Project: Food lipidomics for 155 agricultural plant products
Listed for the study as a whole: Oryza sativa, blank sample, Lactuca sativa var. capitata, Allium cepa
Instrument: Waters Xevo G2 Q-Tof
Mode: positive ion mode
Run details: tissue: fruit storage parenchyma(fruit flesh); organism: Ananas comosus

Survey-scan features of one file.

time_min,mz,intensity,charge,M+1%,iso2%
6.16,219.179,2.7e2,-,-,-
6.19,692.527,9.6e2,-,-,-
6.19,889.750,3.8e2,-,-,-
6.19,151.122,3.3e2,-,-,-
6.20,129.102,4.7e2,-,-,-
6.20,1029.765,4.2e2,-,-,-
6.20,784.584,3.0e2,-,-,-
6.20,797.668,2.8e2,1,57,-
6.21,398.390,8.0e2,-,-,-
6.21,659.603,5.1e2,-,-,-
6.21,853.626,5.1e2,1,76,-
6.21,874.742,4.7e2,-,-,-
6.21,868.723,3.3e2,-,-,-
6.22,167.035,4.0e2,-,-,-
6.22,1026.824,2.8e2,-,-,-
6.23,761.587,7.0e2,-,-,-
6.23,1055.728,3.1e2,-,-,-
6.23,1010.789,6.6e2,-,-,-
6.23,769.662,4.7e2,-,-,-
6.23,632.587,3.3e2,-,-,-
6.24,718.533,8.7e2,-,-,-
6.24,392.286,7.0e2,-,-,-
6.24,859.540,4.0e2,-,-,-
6.24,128.108,4.0e2,-,-,-
6.24,874.647,3.2e2,-,-,-
6.24,870.720,2.9e2,-,-,-
6.24,768.666,5.8e2,-,-,-
6.24,714.519,5.5e2,-,-,-
6.24,902.757,5.0e2,-,-,-
6.24,1090.856,4.6e2,-,-,-
6.24,897.709,4.4e2,-,-,-
6.24,125.110,4.0e2,-,-,-
6.24,577.515,3.6e2,-,-,-
6.25,428.378,4.7e2,-,-,-
6.25,301.218,4.0e2,-,-,-
6.25,1460.970,3.6e2,-,-,-
6.25,848.734,3.5e2,-,-,-
6.25,873.726,2.9e2,-,-,-
6.25,1024.804,7.8e2,-,-,-
6.25,758.545,5.9e2,-,-,-
